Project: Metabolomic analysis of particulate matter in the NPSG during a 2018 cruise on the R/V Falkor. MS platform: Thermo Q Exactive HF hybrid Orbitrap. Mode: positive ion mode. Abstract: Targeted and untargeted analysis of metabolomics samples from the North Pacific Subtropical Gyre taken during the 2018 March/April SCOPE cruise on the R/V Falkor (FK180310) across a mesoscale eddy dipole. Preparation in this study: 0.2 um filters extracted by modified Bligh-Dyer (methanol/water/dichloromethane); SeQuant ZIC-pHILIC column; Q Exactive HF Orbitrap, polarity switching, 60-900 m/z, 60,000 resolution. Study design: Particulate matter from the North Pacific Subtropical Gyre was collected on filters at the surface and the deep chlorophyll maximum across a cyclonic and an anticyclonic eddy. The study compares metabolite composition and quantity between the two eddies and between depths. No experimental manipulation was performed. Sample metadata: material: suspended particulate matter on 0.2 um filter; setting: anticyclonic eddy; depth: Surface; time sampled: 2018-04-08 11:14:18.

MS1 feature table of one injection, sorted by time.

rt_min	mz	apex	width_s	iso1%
3.94	111.067	4.5e4	9	-
3.95	237.911	5.2e4	5	-
3.97	88.040	4.8e4	18	-
3.98	232.191	6.3e4	20	-
3.98	200.128	5.0e4	10	-
4.00	198.080	7.7e4	12	-
4.00	142.123	5.4e4	11	-
4.00	355.174	5.1e4	15	-
4.01	196.083	1.1e5	20	-
4.01	212.136	5.4e4	16	-
4.01	71.050	5.2e4	14	-
4.01	277.199	4.7e4	8	-
4.03	181.170	1.7e5	521	-
4.03	73.532	5.7e4	18	-
4.03	256.264	5.3e4	15	-
4.03	379.216	5.3e4	8	-
4.03	182.032	5.1e4	28	-
4.03	237.185	4.8e4	9	-
4.04	244.118	6.6e4	31	-
4.04	235.132	6.2e4	15	-
4.04	301.127	5.5e4	8	-
4.04	214.107	5.4e4	25	-
4.04	339.180	4.3e4	5	-
4.06	170.089	1.3e5	302	-
4.06	220.118	9.0e4	130	-
4.06	120.973	6.6e4	39	-
4.06	230.175	5.9e4	14	-
4.06	359.207	5.9e4	16	-
4.06	85.029	5.6e4	14	-
4.06	313.045	5.2e4	20	-
4.06	100.040	4.9e4	10	-
4.09	200.049	7.7e4	21	-
4.12	83.086	5.9e4	61	-
4.12	224.095	4.6e4	7	-
4.14	133.084	7.4e4	15	-
4.15	135.097	7.6e4	15	-
4.15	197.081	5.0e4	10	-
4.17	134.090	1.2e5	18	-
4.17	180.096	7.4e4	15	-
4.17	182.109	7.1e4	15	-
4.17	323.187	5.6e4	23	-
4.17	313.996	5.6e4	10	-
4.17	309.169	5.5e4	5	-
4.17	117.102	5.4e4	6	-
4.17	188.092	5.0e4	13	-
4.18	182.082	5.2e4	4	-
4.18	193.086	5.1e4	14	-
4.18	297.049	4.6e4	7	-
4.20	168.088	1.1e5	19	-
4.20	182.118	6.0e4	15	-
4.20	462.270	5.5e4	10	-
4.20	279.159	5.4e4	12	-
4.20	278.211	5.2e4	16	-
4.21	275.075	8.5e4	22	-
4.21	218.103	6.4e4	109	-
4.21	358.222	5.8e4	20	-
4.21	392.264	5.6e4	16	-
4.21	363.221	5.5e4	15	-
4.21	278.196	5.5e4	17	-
4.21	220.154	5.2e4	13	-
4.23	311.148	6.7e4	138	-
4.23	166.072	5.9e4	24	-
4.23	172.116	5.0e4	17	-
4.23	253.093	4.6e4	5	-
4.24	158.118	1.6e5	36	-
4.26	140.107	5.0e4	4	-
4.27	84.012	6.5e4	53	-
4.27	288.144	4.7e4	9	-
4.29	94.066	2.1e5	23	-
4.29	62.982	5.5e4	28	-
4.29	107.050	5.5e4	38	-
4.29	369.190	5.3e4	6	-
4.29	87.056	5.2e4	30	-
4.30	256.264	4.3e4	8	-
4.32	126.066	2.3e5	87	-
4.32	241.155	1.2e5	422	-
4.32	146.118	9.9e4	22	-
4.32	177.133	9.6e4	24	-
4.32	222.149	6.8e4	165	-
4.32	85.029	5.6e4	41	-
4.32	117.103	5.5e4	14	-
4.32	464.286	5.3e4	22	-
4.32	339.180	5.0e4	7	-
4.32	369.228	4.7e4	16	-
4.33	146.093	1.3e5	26	-
4.33	103.055	1.0e5	23	-
4.33	223.097	6.7e4	53	-
4.33	195.027	6.7e4	12	-
4.33	96.045	6.1e4	13	-
4.33	73.532	5.8e4	13	-
4.33	315.143	5.8e4	58	-
4.33	140.143	5.8e4	10	-
4.35	64.017	4.9e4	6	-
4.36	215.106	7.6e4	10	-
4.38	359.207	4.6e4	8	-
4.39	295.153	5.0e4	33	-
4.42	258.170	5.8e4	17	-
4.42	248.186	5.4e4	5	-
4.44	174.137	1.4e5	17	-
4.44	128.131	9.2e4	19	-
4.44	162.076	6.7e4	26	-
4.44	240.123	6.4e4	109	-
4.44	184.097	6.0e4	13	-
4.44	176.035	5.1e4	8	-
4.44	343.212	4.9e4	25	-
4.45	163.075	9.3e4	461	-
4.45	157.122	5.6e4	26	-
4.45	140.079	5.5e4	29	-
4.45	294.952	5.2e4	9	-
4.45	313.144	5.2e4	5	-
4.47	406.207	5.3e4	19	-
4.47	297.050	5.2e4	17	-
4.47	362.253	4.5e4	8	-
4.48	137.133	6.0e4	71	-
4.50	88.040	5.5e4	15	-
4.50	492.281	4.7e4	12	-
4.50	84.056	4.5e4	8	-
4.52	336.326	7.0e4	183	-
4.52	452.249	6.8e4	60	-
4.52	101.108	5.9e4	57	-
4.52	379.216	5.7e4	26	-
4.52	310.311	5.4e4	15	-
4.52	313.996	5.3e4	14	-
4.52	243.207	5.2e4	13	-
4.53	192.123	1.6e5	23	-
4.53	173.081	7.0e4	66	-
4.55	103.087	4.7e4	9	-
4.55	291.164	4.5e4	9	-
4.56	251.985	6.7e4	86	-
4.56	281.175	6.6e4	71	-
4.56	101.080	6.6e4	50	-
4.56	147.081	6.5e4	78	-
4.56	236.149	5.9e4	19	-
4.56	196.004	5.0e4	5	-
4.58	280.264	1.2e5	277	-
4.58	354.051	7.0e4	112	-
4.58	358.222	5.6e4	20	-
4.58	327.142	5.0e4	13	-
4.58	321.211	4.7e4	5	-
4.58	125.045	4.7e4	7	-
4.59	231.116	6.8e4	62	-
4.61	228.131	7.9e4	401	-
4.61	141.054	7.7e4	301	-
4.61	118.123	6.9e4	12	-
4.61	142.086	6.0e4	41	-
4.61	120.973	5.7e4	28	-
4.61	277.199	4.5e4	16	-
4.62	237.149	1.3e5	396	-
4.62	232.191	6.1e4	56	-
4.62	235.133	6.0e4	57	-
4.62	244.118	5.2e4	23	-
4.62	256.155	5.1e4	13	-
4.64	99.081	2.2e5	454	-
4.64	197.154	1.4e5	456	-
4.64	140.107	5.7e4	16	-
4.64	278.196	5.7e4	23	-
4.64	369.189	5.5e4	13	-
4.64	345.191	5.2e4	11	-
4.65	97.102	6.2e4	10	-
4.65	406.208	5.4e4	8	-
4.65	466.265	5.4e4	12	-
4.65	167.118	5.3e4	18	-
4.65	313.045	4.9e4	8	-
4.65	62.982	4.9e4	7	-
4.65	313.144	4.8e4	13	-
4.67	151.112	1.9e5	486	-
4.67	295.190	7.9e4	315	-
4.67	278.211	5.2e4	12	-
4.67	385.184	5.1e4	15	-
4.68	116.107	2.8e5	86	-
4.68	238.108	1.2e5	28	-
4.68	149.060	6.8e4	156	-
4.68	247.167	5.9e4	27	-
4.68	110.105	5.5e4	40	-
4.68	197.009	5.2e4	14	-
4.68	155.082	4.9e4	9	-
4.70	285.144	8.7e4	27	-
4.73	240.142	6.1e4	32	-
4.73	339.180	5.4e4	22	-
4.74	232.118	9.8e4	47	-
4.74	122.071	7.4e4	42	-
4.74	153.102	7.1e4	21	-
4.74	183.113	6.7e4	162	-
4.74	101.108	5.4e4	19	-
4.74	327.142	5.2e4	6	-
4.76	122.105	6.4e4	10	-
4.76	157.170	4.1e4	6	-
4.77	159.028	1.4e5	18	-
4.77	478.301	4.4e4	8	-
4.79	188.092	9.5e4	46	-
4.79	203.092	6.5e4	153	-
4.79	310.311	5.9e4	25	-
4.79	311.020	5.5e4	7	-
4.81	228.098	2.0e5	20	-
4.81	198.099	7.4e4	12	-
4.81	83.086	5.4e4	19	-
4.81	214.107	4.7e4	14	-
4.82	165.062	8.0e4	25	-
4.82	464.286	6.0e4	8	-
4.84	95.025	1.4e5	506	-
4.84	175.112	8.8e4	434	-
4.84	204.079	6.9e4	16	-
4.85	345.191	4.7e4	7	-
4.87	113.054	7.9e4	17	-
4.88	393.231	5.6e4	13	-
4.88	117.103	4.8e4	9	-
4.88	494.296	4.4e4	8	-
4.90	173.117	7.0e4	45	-
4.91	87.056	4.5e4	9	-
4.93	136.076	6.5e4	66	-
4.93	84.012	6.5e4	18	-
4.93	237.112	6.5e4	117	-
4.93	268.155	5.7e4	54	-
4.94	150.078	1.6e5	16	-
4.94	106.066	6.5e4	126	-
4.94	319.195	6.4e4	61	-
4.94	184.097	5.6e4	33	-
4.94	278.212	5.5e4	10	-
4.94	382.208	4.7e4	14	-
4.96	325.164	6.8e4	185	-
4.96	297.049	5.8e4	22	-
4.96	336.238	5.7e4	27	-
4.96	369.228	5.7e4	9	-
4.96	363.221	5.6e4	19	-
4.96	336.165	5.5e4	13	-
4.96	355.175	5.3e4	15	-
4.96	153.102	5.3e4	10	-
4.96	140.079	5.3e4	16	-
4.99	201.018	6.9e4	9	-
4.99	307.195	6.2e4	15	-
4.99	218.103	5.6e4	15	-
4.99	197.008	5.3e4	6	-
4.99	399.200	4.8e4	24	-
5.00	322.222	7.2e4	45	-
5.00	265.143	6.6e4	29	-
5.00	259.154	6.2e4	69	-
5.00	339.180	5.6e4	14	-
5.00	313.044	5.6e4	20	-
5.00	321.210	5.1e4	11	-
5.00	359.206	4.9e4	13	-
5.03	71.050	6.7e4	62	-
5.06	278.196	6.6e4	21	-
5.06	243.159	6.3e4	22	-
5.06	138.100	5.9e4	15	-
5.06	385.184	5.7e4	8	-
5.06	288.144	5.4e4	14	-
5.06	240.143	5.3e4	18	-
5.06	343.212	5.1e4	13	-
5.08	313.996	5.8e4	14	-
5.08	426.270	4.7e4	6	-
5.09	76.111	7.7e4	10	-
5.09	341.104	6.0e4	4	-
5.09	387.200	5.2e4	13	-
5.11	88.040	4.8e4	22	-
5.12	354.212	8.6e4	82	-
5.12	392.264	8.6e4	28	-
5.12	463.141	5.8e4	7	-
5.12	494.296	5.4e4	9	-
5.12	369.190	5.3e4	16	-
5.14	219.170	1.5e5	10	-
5.14	311.185	9.8e4	465	-
5.14	402.249	9.4e4	110	-
5.14	318.155	9.2e4	434	-
5.14	362.254	7.4e4	39	-
5.14	117.103	7.0e4	10	-
5.14	60.065	6.1e4	15	-
5.14	327.142	6.1e4	11	-
5.14	323.187	6.0e4	6	-
5.14	464.286	5.9e4	16	-
5.14	220.118	5.8e4	5	-
5.14	492.280	5.8e4	10	-
5.14	182.118	4.6e4	9	-
5.15	78.081	2.5e5	20	-
5.15	76.125	6.4e4	16	-
5.15	125.045	6.0e4	31	-
5.15	396.037	5.0e4	7	-
5.17	179.024	9.5e4	18	-
5.17	431.003	9.5e4	19	-
5.17	363.221	7.7e4	24	-
5.17	462.270	6.6e4	20	-
5.17	294.952	6.5e4	26	-
5.17	385.222	6.3e4	17	-
5.17	227.338	6.0e4	12	-
5.17	369.229	5.5e4	8	-
5.18	463.047	1.6e5	17	-
5.18	406.207	6.8e4	34	-
5.18	96.089	6.4e4	11	-
5.20	152.142	8.2e4	14	-
5.20	118.123	5.4e4	9	-
5.20	193.086	4.2e4	6	-
5.23	492.056	1.2e5	15	-
5.23	247.167	7.1e4	37	-
5.23	101.108	6.3e4	23	-
5.24	414.989	7.1e4	27	-
5.24	713.027	6.2e4	14	-
5.24	448.291	5.5e4	12	-
5.24	262.129	4.4e4	9	-
5.26	490.058	2.4e5	15	-
5.26	75.905	8.8e4	18	-
5.26	465.045	7.8e4	15	-
5.26	76.248	7.7e4	18	-
5.26	454.265	7.3e4	197	-
5.26	149.117	5.2e4	6	-
5.27	429.005	1.6e5	24	-
5.27	73.532	7.6e4	21	-
5.27	313.143	5.7e4	6	-
5.27	88.040	4.8e4	8	-
5.29	196.064	8.1e4	17	-
5.29	311.148	5.7e4	24	-
5.30	321.210	6.5e4	10	-
5.30	140.107	5.5e4	16	-
5.30	231.116	4.7e4	6	-
5.32	94.547	1.4e5	75	-
5.32	268.155	5.9e4	12	-
5.35	117.103	5.6e4	11	-
5.35	101.080	5.1e4	5	-
5.37	313.044	5.8e4	7	-
5.37	70.066	5.7e4	23	-
5.37	379.215	5.5e4	13	-
5.37	220.118	5.5e4	13	-
5.37	167.118	5.2e4	8	-
5.38	116.052	2.7e5	16	-
5.38	139.030	1.7e5	18	-
5.38	387.200	5.9e4	6	-
5.38	377.053	5.8e4	8	-
5.38	218.103	5.0e4	9	-
5.38	60.065	4.9e4	5	-
5.40	182.118	8.4e4	32	-
5.40	152.082	6.2e4	10	-
5.40	420.223	6.1e4	49	-
5.40	301.127	5.8e4	5	-
5.40	494.296	5.6e4	5	-
5.40	385.184	5.3e4	13	-
5.41	224.128	8.7e4	440	-
5.41	367.029	7.6e4	8	-
5.41	243.159	5.5e4	10	-
5.41	232.191	5.5e4	7	-
5.43	228.092	1.8e5	12	-
5.43	189.124	9.6e4	21	-
5.43	278.211	6.9e4	13	-
5.44	180.045	8.5e4	10	-
5.44	99.025	8.2e4	10	-
5.44	406.207	8.2e4	5	-
5.44	127.112	7.5e4	21	-
5.44	182.032	6.8e4	80	-
5.44	307.194	6.8e4	6	-
5.44	149.060	5.8e4	11	-
5.44	327.142	5.4e4	18	-
5.44	221.154	5.4e4	7	-
5.46	165.988	6.8e4	11	-
5.46	167.154	5.2e4	6	-
5.47	256.080	1.2e5	22	-
5.47	139.123	6.9e4	14	-
5.47	259.154	5.9e4	14	-
5.49	327.180	1.1e5	394	-
5.49	130.050	8.7e4	31	-
5.49	230.175	6.9e4	23	-
5.49	319.195	6.2e4	14	-
5.49	153.102	6.1e4	21	-
5.50	174.113	3.0e5	35	-
5.50	329.158	1.3e5	338	-
5.50	182.067	9.1e4	25	-
5.50	273.170	9.0e4	69	-
5.50	221.117	8.6e4	57	-
5.50	354.051	7.6e4	21	-
5.50	393.232	7.2e4	10	-
5.50	324.165	6.9e4	8	-
5.50	464.286	6.3e4	9	-
5.50	476.286	6.2e4	28	-
5.52	358.223	6.7e4	40	-
5.53	119.992	8.9e4	15	-
5.53	187.144	6.2e4	22	-
5.55	364.197	1.7e5	269	-
5.55	271.154	1.7e5	434	-
5.55	151.123	1.6e5	404	-
5.55	283.154	1.5e5	434	-
5.55	350.181	1.2e5	395	-
5.55	227.212	1.1e5	394	-
5.55	331.175	9.0e4	377	-
5.55	289.165	8.9e4	95	-
5.55	341.158	8.3e4	304	-
5.55	315.143	6.9e4	39	-
5.55	222.149	6.6e4	38	-
5.55	336.165	6.2e4	14	-
5.55	212.136	5.9e4	17	-
5.55	103.087	5.0e4	7	-
5.56	123.117	2.9e5	424	-
5.56	274.165	1.9e5	418	-
5.56	368.228	1.7e5	301	-
5.56	373.094	1.5e5	276	-
5.56	273.133	1.2e5	303	-
5.56	332.170	1.0e5	91	-
5.56	196.133	1.0e5	416	-
5.56	388.233	8.3e4	243	-
5.56	402.249	8.1e4	21	-
5.56	466.265	7.5e4	70	-
5.56	338.181	7.4e4	188	-
5.56	399.200	6.9e4	7	-
5.56	339.180	6.9e4	6	-
5.56	284.149	6.2e4	15	-
